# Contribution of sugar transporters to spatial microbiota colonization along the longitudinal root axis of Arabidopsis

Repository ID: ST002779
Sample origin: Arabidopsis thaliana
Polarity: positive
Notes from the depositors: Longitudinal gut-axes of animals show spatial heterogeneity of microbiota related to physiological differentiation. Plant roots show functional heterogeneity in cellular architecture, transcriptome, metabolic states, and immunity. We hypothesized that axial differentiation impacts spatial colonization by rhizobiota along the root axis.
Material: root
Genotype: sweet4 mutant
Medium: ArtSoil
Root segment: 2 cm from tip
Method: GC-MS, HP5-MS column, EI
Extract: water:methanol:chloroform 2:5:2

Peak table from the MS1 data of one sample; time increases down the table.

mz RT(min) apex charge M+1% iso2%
124.0 17.05 1.8e3 - - -
325.2 17.05 1.6e3 - - -
122.0 17.05 1.5e3 - - -
182.1 17.05 1.4e3 - - -
65.0 17.05 1.1e3 - - -
174.1 17.06 6.3e3 - - -
189.1 17.06 3.0e3 - - -
163.1 17.06 2.8e3 1 21 -
291.0 17.08 1.2e3 - - -
204.0 17.08 4.4e3 - - -
370.1 17.09 2.3e3 - - -
142.0 17.09 2.1e3 - - -
432.1 17.09 1.8e3 - - -
319.1 17.09 1.5e3 - - -
306.1 17.09 1.5e3 - - -
389.0 17.09 1.3e3 1 37 -
191.0 17.09 9.8e3 1 19 24
318.1 17.09 3.8e3 - - -
270.1 17.09 3.7e3 - - -
181.0 17.09 3.0e3 - - -
225.0 17.09 2.3e3 - - -
373.1 17.09 2.2e3 1 23 28
387.1 17.09 2.1e3 1 36 -
308.0 17.09 1.9e3 1 30 -
383.1 17.09 1.9e3 1 26 21
245.1 17.09 1.8e3 - - -
497.1 17.09 1.8e3 1 35 -
217.1 17.09 5.9e3 - - -
398.1 17.09 5.3e3 1 32 20
422.1 17.09 4.8e3 1 45 23
369.1 17.09 4.4e3 - - -
587.3 17.09 4.2e3 1 41 28
239.0 17.09 4.0e3 1 26 -
230.1 17.09 3.8e3 - - -
345.1 17.09 3.2e3 - - -
305.1 17.09 2.8e3 - - -
394.1 17.09 2.3e3 - - -
407.1 17.09 2.3e3 1 39 -
169.0 17.09 2.2e3 - - -
433.2 17.09 1.9e3 1 37 26
205.0 17.09 1.8e3 - - -
254.0 17.09 1.1e3 - - -
226.0 17.10 1.3e3 - - -
190.0 17.10 1.3e3 - - -
371.0 17.10 1.2e3 1 32 -
389.1 17.10 1.2e3 1 40 -
331.1 17.10 1.8e3 - - -
155.0 17.11 4.0e3 - - -
140.0 17.11 1.3e3 - - -
183.1 17.12 1.1e4 - - -
128.1 17.12 1.1e4 - - -
115.0 17.12 4.9e3 - - -
210.0 17.12 3.2e3 - - -
274.1 17.12 2.4e3 1 31 23
139.0 17.12 2.0e3 - - -
114.0 17.12 2.0e3 - - -
102.0 17.12 1.9e3 - - -
197.0 17.12 1.5e3 - - -
232.0 17.12 1.3e3 - - -
325.1 17.12 8.4e3 1 31 -
100.0 17.12 5.7e3 - - -
218.1 17.12 3.4e3 - - -
157.0 17.12 3.2e3 - - -
154.0 17.12 3.1e3 - - -
259.1 17.12 2.7e3 - - -
297.1 17.12 2.6e3 1 30 -
516.3 17.12 2.5e3 1 45 25
324.1 17.12 2.5e3 - - -
488.2 17.12 2.1e3 1 42 28
188.0 17.12 2.0e3 - - -
346.1 17.12 1.9e3 - - -
158.0 17.12 1.7e3 - - -
252.0 17.12 1.2e3 - - -
170.0 17.12 1.2e3 - - -
347.1 17.12 1.1e3 - - -
216.0 17.12 2.6e3 - - -
426.1 17.12 2.0e3 1 38 25
179.0 17.12 1.9e3 - - -
219.0 17.12 1.4e3 - - -
305.1 17.19 2.3e3 - - -
395.2 17.19 1.3e3 - - -
231.0 17.19 1.2e3 - - -
103.0 17.19 1.1e4 1 15 -
172.0 17.19 3.5e3 - - -
394.1 17.19 2.8e3 - - -
393.1 17.19 1.9e3 - - -
235.0 17.19 1.8e3 - - -
277.0 17.19 1.3e3 - - -
189.0 17.20 2.6e3 - - -
364.1 17.20 1.9e3 - - -
365.2 17.20 1.7e3 1 39 19
173.0 17.20 1.4e3 - - -
306.0 17.20 1.2e3 - - -
164.9 17.26 1.1e3 - - -
279.0 17.28 3.4e3 - - -
267.0 17.29 1.1e4 1 25 20
327.0 17.29 7.6e3 1 32 21
369.1 17.29 6.0e3 1 39 25
265.0 17.29 5.6e3 - - -
475.0 17.29 3.3e3 1 46 -
145.0 17.29 3.2e3 - - -
459.0 17.29 2.1e3 - - -
163.0 17.29 1.4e3 - - -
414.0 17.29 1.2e3 - - -
459.9 17.29 1.2e3 - - -
401.0 17.29 1.1e4 1 32 -
415.1 17.29 9.9e3 1 39 28
503.1 17.29 6.5e3 - - -
325.0 17.29 6.3e3 1 32 -
205.0 17.29 4.6e3 - - -
504.1 17.29 3.5e3 - - -
399.0 17.29 3.4e3 1 43 -
403.0 17.29 3.3e3 1 36 26
339.0 17.29 3.2e3 - - -
489.1 17.29 3.1e3 1 48 -
461.0 17.29 2.9e3 1 41 -
535.0 17.29 2.8e3 1 52 -
206.0 17.29 2.3e3 - - -
413.0 17.29 2.3e3 - - -
505.1 17.29 2.0e3 - - -
266.0 17.29 1.9e3 - - -
384.9 17.29 1.9e3 1 31 -
250.9 17.29 1.8e3 - - -
280.1 17.29 1.5e3 - - -
340.0 17.29 1.4e3 - - -
506.1 17.29 1.3e3 1 46 -
477.0 17.29 1.3e3 1 25 -
537.0 17.29 1.2e3 1 38 -
193.0 17.29 2.6e3 - - -
248.9 17.29 2.2e3 - - -
144.1 17.30 1.4e3 - - -
70.0 17.32 2.5e3 - - -
152.1 17.32 1.9e3 - - -
284.1 17.33 4.2e3 1 25 -
123.0 17.33 1.5e3 - - -
361.1 17.37 2.9e3 1 29 24
169.0 17.37 1.2e3 - - -
218.1 17.38 6.1e3 - - -
219.0 17.38 1.7e3 - - -
117.0 17.39 7.6e3 - - -
116.0 17.39 3.5e3 - - -
101.0 17.39 2.0e3 - - -
161.0 17.39 1.8e3 - - -
118.0 17.39 1.4e3 - - -
282.0 17.60 1.2e3 - - -
291.0 17.61 1.3e3 - - -
165.0 17.61 2.7e3 1 20 -
319.1 17.61 2.0e3 1 31 17
85.0 17.62 2.0e3 - - -
205.0 17.62 1.9e3 - - -
342.1 17.62 1.6e3 - - -
156.0 17.62 1.6e3 - - -
98.0 17.62 1.3e3 - - -
290.1 17.62 4.4e3 - - -
159.0 17.69 1.3e3 - - -
221.0 17.69 4.0e3 1 24 20
295.0 17.69 1.6e3 - - -
369.1 17.70 1.2e3 - - -
114.0 17.75 1.7e3 - - -
204.0 17.80 2.5e3 - - -
315.1 17.82 7.5e3 1 31 16
218.1 17.82 2.3e3 - - -
217.1 17.82 5.8e3 - - -
357.1 17.83 2.0e3 - - -
300.0 17.83 1.8e3 - - -
157.0 17.83 1.9e3 - - -
299.0 17.84 6.0e3 - - -
387.1 17.84 4.8e3 1 39 26
247.0 17.84 2.1e3 1 22 -
160.0 17.84 1.4e3 - - -
218.0 17.91 2.2e3 - - -
217.1 17.91 7.1e3 - - -
160.0 17.91 5.7e3 - - -
129.0 17.91 5.4e3 - - -
161.0 17.91 2.6e3 - - -
331.1 17.91 2.6e3 1 33 23
204.1 17.91 2.3e3 - - -
101.0 17.91 2.3e3 - - -
471.1 17.91 1.7e3 1 44 27
210.9 17.91 1.6e3 - - -
143.0 17.91 1.3e3 - - -
231.0 17.91 1.1e3 - - -
247.1 17.91 6.5e3 1 21 15
315.1 17.91 5.6e3 1 30 18
357.1 17.91 4.8e3 1 37 20
157.0 17.91 3.4e3 - - -
116.0 17.91 2.1e3 - - -
314.1 17.91 2.1e3 - - -
89.0 17.91 1.9e3 - - -
82.0 17.91 1.3e3 - - -
189.0 17.91 1.2e3 - - -
230.0 17.92 1.2e3 - - -
158.0 17.92 1.2e3 - - -
356.0 17.93 1.2e3 - - -
205.0 18.01 1.6e3 - - -
245.0 18.01 1.5e3 - - -
83.0 18.01 1.3e3 - - -
285.2 18.01 2.4e3 1 25 -
284.1 18.01 1.1e3 - - -
417.1 18.02 1.6e3 - - -
315.1 18.04 1.8e3 1 33 23
247.0 18.04 1.6e3 1 28 -
299.0 18.05 3.6e3 1 32 17
387.1 18.05 3.0e3 1 37 22
357.0 18.05 1.8e3 1 19 -
67.0 18.11 1.3e3 - - -
129.0 18.11 3.2e3 - - -
217.0 18.17 5.3e3 - - -
305.0 18.17 1.3e3 - - -
219.0 18.17 1.5e3 - - -
204.1 18.18 3.8e3 - - -
292.1 18.18 1.8e3 1 24 21
239.1 18.20 3.1e3 1 28 -
327.0 18.23 7.9e3 1 29 27
279.0 18.23 4.0e3 - - -
145.0 18.23 3.7e3 - - -
87.0 18.23 2.7e3 - - -
269.0 18.23 2.4e3 1 27 -
535.0 18.23 1.7e3 1 47 -
189.0 18.23 1.5e3 - - -
413.0 18.23 1.5e3 - - -
267.0 18.24 1.1e4 - - -
415.1 18.24 9.7e3 - - -
401.0 18.24 9.2e3 1 36 27
369.1 18.24 7.9e3 1 39 27
265.0 18.24 5.8e3 - - -
325.0 18.24 5.6e3 - - -
416.1 18.24 4.5e3 - - -
399.0 18.24 4.0e3 1 41 -
339.0 18.24 3.8e3 1 30 -
475.0 18.24 3.4e3 1 37 -
267.9 18.24 3.4e3 - - -
417.0 18.24 3.0e3 1 35 16
459.0 18.24 2.9e3 1 35 -
461.0 18.24 2.9e3 1 45 -
325.9 18.24 2.5e3 - - -
248.9 18.24 1.9e3 - - -
280.1 18.24 1.9e3 - - -
359.1 18.24 1.8e3 1 40 -
250.9 18.24 1.6e3 - - -
384.9 18.24 1.4e3 - - -
285.0 18.24 1.3e3 - - -
263.1 18.24 1.3e3 - - -
353.0 18.24 1.2e3 - - -
487.1 18.24 1.2e3 1 48 -
414.0 18.24 1.2e3 - - -
505.2 18.24 1.1e4 1 34 18
191.0 18.24 9.0e3 - - -
205.0 18.24 7.3e3 - - -
193.0 18.24 3.3e3 - - -
489.1 18.24 2.4e3 1 51 -
206.0 18.24 2.4e3 - - -
192.0 18.24 2.2e3 - - -
319.1 18.24 2.1e3 - - -
266.0 18.24 2.1e3 - - -
477.0 18.24 1.2e3 1 36 -
217.1 18.24 7.2e3 1 27 24
331.1 18.24 4.5e3 1 37 20
305.1 18.24 1.8e3 - - -
169.0 18.24 1.4e3 - - -
84.0 18.24 1.3e3 - - -
99.9 18.24 1.3e3 - - -
204.0 18.25 3.5e3 - - -
307.1 18.25 2.2e3 - - -
259.0 18.25 2.0e3 - - -
421.2 18.25 1.8e3 1 41 29
262.0 18.25 1.6e3 - - -
132.0 18.36 3.1e3 - - -
118.0 18.36 1.4e3 - - -
117.0 18.36 5.0e3 - - -
129.0 18.36 2.5e3 - - -
218.1 18.36 1.3e3 - - -
369.3 18.37 3.0e3 1 40 11
145.0 18.37 1.9e3 - - -
218.0 18.37 1.6e3 - - -
107.0 18.47 1.5e3 - - -
182.1 18.48 1.5e3 1 20 -
196.9 18.52 1.2e3 1 21 -
299.0 18.55 6.2e3 1 26 17
387.1 18.55 2.7e3 1 38 -
318.1 18.55 8.2e3 1 34 16
315.1 18.55 6.2e3 1 36 22
217.1 18.55 4.2e3 - - -
389.1 18.55 1.8e3 1 43 20
204.0 18.56 2.1e3 - - -
295.0 18.63 1.7e3 1 24 27
221.0 18.63 3.6e3 1 27 -
204.0 18.64 2.5e3 - - -
201.0 18.71 1.2e3 - - -
83.0 18.73 1.4e3 - - -
205.0 18.77 2.4e3 - - -
430.2 18.77 2.8e3 1 42 21
360.1 18.77 2.5e3 - - -
245.0 18.77 1.3e3 - - -
520.2 18.77 1.5e3 - - -
361.1 18.77 1.1e3 - - -
283.0 18.80 1.2e3 - - -
165.0 18.89 3.3e3 1 19 -
204.0 18.95 3.4e3 - - -
361.1 18.95 1.8e3 - - -
204.1 19.00 5.4e3 - - -
245.0 19.03 1.1e3 - - -
273.1 19.03 1.4e3 - - -
363.1 19.04 1.2e3 - - -
157.0 19.04 1.6e3 - - -
117.0 19.06 6.1e3 - - -
161.0 19.06 2.1e3 - - -
117.9 19.06 1.2e3 - - -
116.0 19.06 2.6e3 - - -
107.0 19.06 1.2e3 - - -
172.1 19.10 3.1e3 - - -
218.0 19.10 1.8e3 - - -
84.0 19.10 1.5e3 - - -
361.2 19.10 6.0e3 1 28 17
271.1 19.10 1.9e3 - - -
243.1 19.10 1.6e3 - - -
217.1 19.10 5.9e3 - - -
319.1 19.10 1.4e3 1 30 -
200.0 19.10 1.2e3 - - -
169.0 19.11 1.8e3 - - -
100.0 19.11 1.3e3 - - -
129.0 19.11 2.4e3 - - -
145.0 19.12 4.0e3 - - -
265.0 19.12 6.0e3 1 29 -
325.0 19.12 5.8e3 - - -
339.0 19.12 3.3e3 - - -
326.0 19.12 2.4e3 - - -
248.9 19.12 2.2e3 - - -
162.9 19.12 1.7e3 - - -
189.0 19.12 1.4e3 - - -
285.0 19.12 1.2e3 - - -
415.0 19.13 1.1e4 1 38 30
369.1 19.13 9.5e3 1 38 30
401.0 19.13 9.1e3 1 39 -
505.2 19.13 8.6e3 1 38 15
327.0 19.13 8.0e3 - - -
205.0 19.13 5.7e3 - - -
279.0 19.13 4.4e3 - - -
399.0 19.13 4.3e3 1 43 -
403.0 19.13 3.1e3 1 28 -
327.9 19.13 3.0e3 - - -
489.1 19.13 3.0e3 - - -
475.0 19.13 2.5e3 1 50 -
206.1 19.13 2.4e3 - - -
280.0 19.13 2.2e3 - - -
329.0 19.13 2.0e3 1 27 -
413.0 19.13 1.8e3 1 42 -
384.9 19.13 1.7e3 1 32 -
219.1 19.13 1.6e3 - - -
250.9 19.13 1.5e3 - - -
340.0 19.13 1.4e3 - - -
235.0 19.13 1.4e3 - - -
353.0 19.13 1.3e3 - - -
579.1 19.13 1.2e3 1 44 -
461.0 19.13 3.7e3 1 36 25
577.2 19.13 2.7e3 1 53 -
328.9 19.13 2.5e3 1 21 -
459.0 19.13 2.0e3 1 39 -
490.1 19.13 1.9e3 - - -
535.0 19.13 1.8e3 1 50 -
322.9 19.13 1.2e3 1 35 -
409.2 19.18 1.3e3 1 40 -
164.9 19.31 1.1e3 - - -
91.0 19.31 2.4e3 - - -
206.0 19.32 1.3e3 - - -
129.0 19.33 2.8e3 - - -
101.0 19.33 1.8e3 - - -
239.1 19.33 1.7e3 - - -
371.3 19.33 6.6e3 1 28 8
203.0 19.33 1.9e3 - - -
205.0 19.33 1.7e3 - - -
85.0 19.33 1.6e3 - - -
96.9 19.34 1.8e3 - - -
361.1 19.45 1.3e3 1 40 24
178.9 19.48 1.5e3 - - -
221.0 19.51 3.2e3 1 21 22
218.1 19.51 4.7e3 - - -
246.1 19.51 3.4e3 1 29 18
345.1 19.51 2.1e3 - - -
355.1 19.51 1.4e3 - - -
219.0 19.51 1.4e3 - - -
142.0 19.51 1.3e3 - - -
102.0 19.51 1.3e3 - - -
81.9 19.51 1.2e3 - - -
232.1 19.51 3.9e3 1 24 9
128.0 19.51 1.8e3 - - -
295.0 19.51 1.5e3 - - -
373.1 19.51 1.3e3 - - -
97.1 19.55 1.3e3 - - -
397.3 19.58 1.8e3 - - -
145.0 19.58 1.6e3 - - -
204.1 19.66 3.9e3 - - -
129.0 19.76 3.3e3 - - -
263.0 19.95 1.9e3 1 22 -
165.0 19.95 1.6e3 - - -
185.0 19.95 1.3e3 - - -
101.0 19.95 4.9e3 - - -
89.0 19.95 3.6e3 - - -
113.0 19.95 3.3e3 - - -
109.0 19.95 2.9e3 - - -
